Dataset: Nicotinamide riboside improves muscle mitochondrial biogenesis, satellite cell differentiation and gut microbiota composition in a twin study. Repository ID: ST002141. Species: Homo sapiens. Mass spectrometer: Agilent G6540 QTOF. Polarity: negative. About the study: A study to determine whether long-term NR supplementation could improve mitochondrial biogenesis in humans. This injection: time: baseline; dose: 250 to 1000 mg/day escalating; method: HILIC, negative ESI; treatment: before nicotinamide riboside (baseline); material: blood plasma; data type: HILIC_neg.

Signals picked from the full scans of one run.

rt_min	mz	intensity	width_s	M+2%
2.56	442.996	1.0e3	7	-
2.56	352.997	9.5e2	13	-
2.56	773.003	9.1e2	27	-
2.57	522.997	1.3e3	100	-
2.57	516.998	1.2e3	48	-
2.57	288.992	1.1e3	10	-
2.57	648.999	9.9e2	26	-
2.57	905.010	9.2e2	15	-
2.58	218.989	1.4e3	59	-
2.58	434.999	1.2e3	23	-
2.58	412.993	1.2e3	32	-
2.58	621.001	1.1e3	24	-
2.58	861.000	9.2e2	39	-
2.58	550.992	9.1e2	12	-
2.59	344.984	1.4e3	26	-
2.59	480.994	1.3e3	24	-
2.59	512.995	1.3e3	23	-
2.59	793.000	1.1e3	10	-
2.59	424.991	1.0e3	25	-
2.59	813.002	1.0e3	20	-
2.60	616.997	9.5e2	9	-
2.61	729.004	1.1e3	21	-
2.61	740.998	1.1e3	16	-
2.61	420.993	1.0e3	9	-
2.61	516.990	9.6e2	7	-
2.61	252.989	9.1e2	15	-
2.62	572.994	1.1e3	21	-
2.62	392.990	1.1e3	68	-
2.62	529.006	9.1e2	2	-
2.63	462.994	1.3e3	6	-
2.63	598.994	1.1e3	10	-
2.63	749.000	9.8e2	65	-
2.64	256.987	1.1e3	19	-
2.64	677.008	9.5e2	7	-
2.65	492.996	1.1e3	43	-
2.65	316.991	9.9e2	6	-
2.65	697.008	9.5e2	6	-
2.65	754.999	9.4e2	20	-
2.67	414.997	1.3e3	46	-
2.67	632.996	1.3e3	41	-
2.67	250.994	1.3e3	39	-
2.67	423.001	1.2e3	7	-
2.67	463.000	1.1e3	4	-
2.68	482.995	1.3e3	42	-
2.68	614.994	1.2e3	8	-
2.68	518.994	1.1e3	5	-
2.68	702.997	1.0e3	28	-
2.68	727.002	9.9e2	43	-
2.69	554.996	1.2e3	39	-
2.69	564.995	1.0e3	6	-
2.69	797.001	9.5e2	70	-
2.69	640.988	9.2e2	9	-
2.69	793.007	9.1e2	12	-
2.70	714.998	1.1e3	12	-
2.70	302.989	9.7e2	28	-
2.71	450.991	1.4e3	9	-
2.71	462.985	1.1e3	8	-
2.71	372.997	1.0e3	5	-
2.71	763.001	1.0e3	10	-
2.71	226.990	9.6e2	11	-
2.71	228.991	9.3e2	18	-
2.72	612.998	1.2e3	34	-
2.72	394.991	1.2e3	7	-
2.72	380.995	1.1e3	7	-
2.72	530.997	1.1e3	28	-
2.72	348.992	9.8e2	18	-
2.72	734.999	9.3e2	7	-
2.73	376.986	1.3e3	6	-
2.73	590.993	1.2e3	18	-
2.73	248.961	1.1e3	7	-
2.73	404.997	1.0e3	10	-
2.73	508.998	1.0e3	18	-
2.73	362.991	9.7e2	21	-
2.73	330.991	9.5e2	3	-
2.74	646.999	1.1e3	37	-
2.74	653.000	1.1e3	22	-
2.74	446.990	1.1e3	6	-
2.74	736.995	1.0e3	9	-
2.74	606.994	1.0e3	14	-
2.74	713.001	9.7e2	25	-
2.74	286.990	9.3e2	16	-
2.76	622.995	1.2e3	61	-
2.76	538.993	1.2e3	9	-
2.76	436.991	1.2e3	7	-
2.76	701.002	1.2e3	65	-
2.76	484.995	1.1e3	37	-
2.76	791.003	1.1e3	32	-
2.76	582.997	1.1e3	17	-
2.76	487.002	1.0e3	6	-
2.76	596.996	9.9e2	24	-
2.76	354.996	9.6e2	7	-
2.76	119.036	9.1e2	31	-
2.77	300.993	1.5e3	78	-
2.77	426.990	1.3e3	33	-
2.77	550.995	1.2e3	33	-
2.77	434.996	1.1e3	30	-
2.77	476.995	1.0e3	21	-
2.78	318.990	1.3e3	7	-
2.78	458.995	1.2e3	8	-
2.78	687.000	1.2e3	6	-
2.78	316.989	1.2e3	9	-
2.78	744.999	1.1e3	26	-
2.79	526.992	1.4e3	16	-
2.79	396.991	1.3e3	10	-
2.79	508.990	1.3e3	21	-
2.79	442.994	1.1e3	17	-
2.79	322.993	1.1e3	30	-
2.79	366.995	1.1e3	4	-
2.79	542.993	9.9e2	8	-
2.79	280.983	9.3e2	6	-
2.80	468.995	1.3e3	5	-
2.80	618.999	1.1e3	12	-
2.80	474.996	1.1e3	11	-
2.80	604.996	1.1e3	29	-
2.80	728.997	1.0e3	15	-
2.80	704.999	9.6e2	28	-
2.80	738.999	9.3e2	14	-
2.80	827.008	9.0e2	7	-
2.81	384.992	1.4e3	37	-
2.81	402.996	1.1e3	46	-
2.81	1033.990	1.0e3	27	-
2.81	518.996	1.0e3	3	-
2.81	474.988	9.5e2	6	-
2.82	248.962	1.2e3	18	-
2.82	709.000	9.5e2	56	-
2.82	674.999	9.5e2	37	-
2.83	268.989	1.2e3	13	-
2.83	695.005	1.0e3	10	-
2.83	370.997	1.0e3	10	-
2.83	626.997	1.0e3	23	-
2.84	430.995	1.1e3	26	-
2.84	478.999	9.8e2	8	-
2.84	699.004	9.4e2	10	-
2.85	400.992	1.5e3	15	-
2.85	567.000	1.1e3	13	-
2.85	354.992	1.0e3	6	-
2.85	543.001	9.7e2	8	-
2.85	877.002	9.2e2	31	-
2.86	312.992	1.2e3	19	-
2.86	460.995	1.1e3	74	-
2.86	306.995	1.1e3	42	-
2.86	657.004	1.1e3	37	-
2.86	617.000	1.1e3	29	-
2.86	579.000	1.0e3	21	-
2.86	905.009	9.9e2	9	-
2.87	388.998	1.1e3	18	-
2.87	638.996	1.1e3	15	-
2.87	296.998	1.1e3	7	-
2.87	380.997	1.1e3	5	-
2.88	372.993	1.0e3	7	-
2.88	599.001	1.0e3	13	-
2.88	464.995	9.8e2	6	-
2.88	666.991	9.6e2	3	-
2.89	470.995	1.3e3	21	-
2.89	538.996	1.3e3	7	-
2.89	410.992	1.3e3	22	-
2.89	394.988	1.2e3	21	-
2.89	730.996	1.0e3	20	-
2.89	480.999	9.8e2	4	-
2.89	849.006	9.8e2	31	-
2.89	795.000	9.4e2	18	-
2.90	815.003	1.1e3	29	-
2.90	792.993	1.1e3	6	-
2.90	292.991	9.7e2	13	-
2.90	789.002	9.6e2	29	-
2.91	472.996	1.4e3	28	-
2.91	474.993	1.3e3	17	-
2.91	226.993	1.2e3	31	-
2.91	644.997	1.1e3	44	-
2.91	396.992	1.1e3	19	-
2.91	524.990	9.6e2	17	-
2.91	772.997	9.4e2	18	-
2.92	336.992	1.3e3	17	-
2.92	360.991	1.2e3	20	-
2.92	436.997	1.1e3	7	-
2.92	597.000	1.0e3	19	-
2.92	386.989	9.7e2	5	-
2.92	869.007	9.6e2	29	-
2.93	296.995	1.2e3	5	-
2.93	622.996	1.1e3	18	-
2.93	618.995	1.0e3	6	-
2.93	719.004	1.0e3	20	-
2.93	752.997	9.8e2	7	-
2.93	693.001	9.7e2	42	-
2.93	236.981	9.3e2	24	-
2.94	458.992	1.4e3	58	-
2.94	432.994	1.3e3	28	-
2.94	430.990	1.2e3	12	-
2.94	590.994	1.2e3	21	-
2.94	428.993	1.1e3	10	-
2.94	496.996	1.1e3	29	-
2.94	640.998	1.0e3	28	-
2.95	259.003	1.2e3	6	-
2.95	402.992	1.2e3	4	-
2.95	388.991	1.2e3	13	-
2.95	671.000	1.1e3	16	-
2.95	504.998	1.0e3	17	-
2.95	582.993	9.7e2	7	-
2.95	598.992	9.5e2	10	-
2.96	572.998	1.3e3	24	-
2.96	547.000	1.2e3	21	-
2.96	585.000	1.1e3	9	-
2.96	698.998	1.1e3	12	-
2.96	697.000	1.1e3	28	-
2.96	681.000	1.1e3	15	-
2.96	334.990	1.0e3	18	-
2.96	566.996	1.0e3	9	-
2.96	456.990	1.0e3	13	-
2.96	556.997	1.0e3	30	-
2.96	364.992	9.7e2	17	-
2.96	398.993	9.1e2	6	-
2.97	370.994	1.1e3	4	-
2.97	340.994	1.1e3	6	-
2.97	298.996	1.0e3	34	-
2.97	663.001	9.6e2	38	-
2.97	729.002	9.2e2	14	-
2.97	799.000	9.1e2	7	-
2.98	576.993	1.3e3	22	-
2.98	354.989	1.2e3	14	-
2.98	669.000	1.2e3	12	-
2.98	450.992	1.2e3	24	-
2.98	454.998	1.2e3	53	-
2.98	324.994	1.2e3	2	-
2.98	300.996	1.1e3	6	-
2.98	366.993	1.1e3	14	-
2.98	777.004	1.0e3	59	-
2.98	725.002	1.0e3	29	-
2.98	571.001	9.8e2	5	-
2.98	629.000	9.7e2	44	-
2.99	218.989	1.3e3	12	-
2.99	262.994	1.1e3	15	-
2.99	288.992	1.1e3	15	-
2.99	352.994	9.3e2	7	-
3.00	346.995	1.3e3	46	-
3.00	318.987	1.3e3	24	-
3.00	486.997	1.2e3	12	-
3.00	436.993	1.2e3	8	-
3.00	602.996	1.1e3	32	-
3.00	528.998	1.1e3	35	-
3.00	404.998	1.0e3	12	-
3.00	452.996	1.0e3	20	-
3.00	274.992	1.0e3	10	-
3.00	462.991	9.3e2	4	-
3.01	376.990	1.4e3	26	-
3.01	406.995	1.3e3	20	-
3.01	514.997	1.2e3	19	-
3.01	614.997	1.2e3	11	-
3.01	524.998	1.2e3	11	-
3.01	230.988	1.2e3	37	-
3.01	579.002	1.1e3	9	-
3.01	456.995	1.1e3	12	-
3.01	608.998	9.7e2	23	-
3.02	256.987	1.4e3	10	-
3.02	480.989	1.3e3	6	-
3.02	556.988	1.2e3	6	-
3.02	533.003	1.0e3	5	-
3.02	414.998	9.4e2	13	-
3.02	348.993	9.3e2	10	-
3.02	286.992	9.2e2	4	-
3.03	532.994	1.4e3	22	-
3.03	368.987	1.2e3	15	-
3.03	332.999	1.1e3	18	-
3.03	320.998	1.1e3	7	-
3.03	677.000	1.1e3	10	-
3.03	595.002	1.1e3	8	-
3.03	379.002	9.6e2	6	-
3.03	316.994	9.5e2	20	-
3.03	746.998	9.3e2	23	-
3.03	923.010	9.1e2	9	-
3.05	294.985	1.4e3	13	-
3.05	438.990	1.2e3	11	-
3.05	380.992	1.2e3	9	-
3.05	568.993	1.1e3	5	-
3.05	650.999	1.0e3	22	-
3.05	312.989	1.0e3	15	-
3.05	302.990	1.0e3	9	-
3.06	482.993	1.2e3	23	-
3.06	618.998	1.1e3	8	-
3.06	130.993	1.1e3	13	-
3.06	386.989	1.1e3	6	-
3.06	656.997	1.0e3	14	-
3.06	581.002	1.0e3	14	-
3.06	775.003	1.0e3	23	-
3.06	659.000	9.9e2	13	-
3.06	256.986	9.6e2	9	-
3.07	512.998	1.3e3	28	-
3.07	344.988	1.2e3	19	-
3.07	480.996	1.2e3	8	-
3.07	606.998	1.1e3	14	-
3.07	526.995	9.6e2	14	-
3.07	304.991	9.2e2	13	-
3.08	248.961	1.4e3	5	-
3.08	180.989	1.1e3	9	-
3.08	743.007	1.1e3	2	-
3.08	388.998	1.1e3	6	-
3.08	620.999	1.0e3	16	-
3.08	702.996	9.9e2	21	-
3.08	588.997	9.4e2	35	-
3.09	430.998	1.1e3	10	-
3.09	701.003	9.9e2	18	-
3.09	544.996	9.6e2	17	-
3.09	722.999	9.1e2	24	-
3.10	538.992	1.2e3	10	-
3.10	437.000	1.2e3	8	-
3.10	340.999	1.1e3	8	-
3.10	483.001	1.1e3	4	-
3.10	372.998	1.0e3	14	-
3.10	715.006	9.5e2	7	-
3.10	686.993	9.3e2	9	-
3.10	709.008	9.0e2	8	-
3.11	350.988	1.3e3	8	-
3.11	574.997	1.2e3	39	-
3.11	444.987	1.2e3	5	-
3.11	732.997	1.1e3	9	-
3.11	296.998	1.1e3	10	-
3.11	392.994	1.1e3	10	-
3.11	362.992	1.1e3	6	-
3.11	582.997	1.1e3	11	-
3.11	454.994	1.0e3	6	-
3.11	416.999	9.9e2	7	-
3.11	577.000	9.1e2	6	-
3.12	180.973	1.1e3	17	-
3.12	478.998	1.1e3	15	-
3.12	476.995	1.1e3	6	-
3.12	546.997	1.1e3	7	-
3.12	338.995	1.0e3	5	-
3.12	370.996	1.0e3	7	-
3.12	406.994	9.8e2	10	-
3.12	464.997	9.8e2	18	-
3.12	878.996	9.5e2	8	-
3.12	236.979	9.3e2	6	-
3.12	711.010	9.1e2	6	-
3.13	334.992	1.2e3	6	-
3.13	554.997	1.1e3	11	-
3.13	438.997	1.1e3	4	-
3.13	280.987	1.0e3	3	-
3.13	534.999	9.2e2	5	-
3.15	300.995	9.9e2	4	-
3.15	420.993	9.4e2	5	-
3.15	288.997	9.2e2	10	-
3.16	196.947	1.4e3	4	-
3.18	1052.526	1.4e3	5	-
3.19	1052.539	1.3e3	6	-
3.19	1138.492	1.2e3	4	53
3.19	1056.530	1.1e3	4	-
3.19	1220.450	9.8e2	4	-
3.20	1305.415	9.8e2	3	-
3.20	1390.374	9.1e2	4	-
3.21	382.842	1.3e3	6	-
3.26	294.988	9.6e2	4	-
3.27	344.984	1.1e3	6	-
3.27	314.988	1.0e3	10	-
3.27	376.987	9.9e2	4	-
3.27	308.998	9.7e2	5	-
3.27	276.994	9.5e2	4	-
3.28	1008.075	1.2e3	3	-
3.28	394.994	1.0e3	4	-
3.28	380.993	9.7e2	7	-
3.28	416.995	9.1e2	5	-
3.28	590.991	9.1e2	3	-
3.29	436.991	1.1e3	6	-
3.29	955.975	1.1e3	17	-
3.29	782.285	9.1e2	2	-
3.34	142.974	9.8e2	4	-
3.36	283.083	1.2e3	6	-
3.37	260.761	1.3e3	9	-
3.37	394.991	1.3e3	17	-
3.37	647.003	1.0e3	7	-
3.38	302.989	1.4e3	36	-
3.38	330.700	1.4e3	9	-
3.38	577.000	1.3e3	26	-
3.38	332.998	1.2e3	7	-
3.38	466.999	1.1e3	5	-
3.38	336.692	1.1e3	10	-
3.38	262.995	1.0e3	10	-
3.38	518.992	1.0e3	4	-
3.38	663.003	9.8e2	13	-
3.38	649.005	9.2e2	4	-
3.39	386.992	1.4e3	40	-
3.39	516.996	1.3e3	65	-
3.39	230.988	1.3e3	20	-
3.39	408.626	1.3e3	6	-
3.39	378.999	1.2e3	24	-
3.39	600.999	1.2e3	4	-
3.39	252.992	1.2e3	6	-
3.39	610.998	1.1e3	29	-
3.39	348.994	1.1e3	19	-
3.39	482.560	1.1e3	13	-
3.39	552.991	1.1e3	10	-
3.39	634.999	1.0e3	10	-
3.39	558.490	1.0e3	15	-
3.39	809.007	1.0e3	7	-
3.39	651.010	1.0e3	4	-
3.39	640.997	1.0e3	52	-
3.39	652.998	1.0e3	20	-
3.39	632.995	1.0e3	5	-
3.39	703.002	1.0e3	32	-
3.39	272.988	9.5e2	5	-
3.39	813.011	9.5e2	13	-
3.39	846.999	9.1e2	10	-
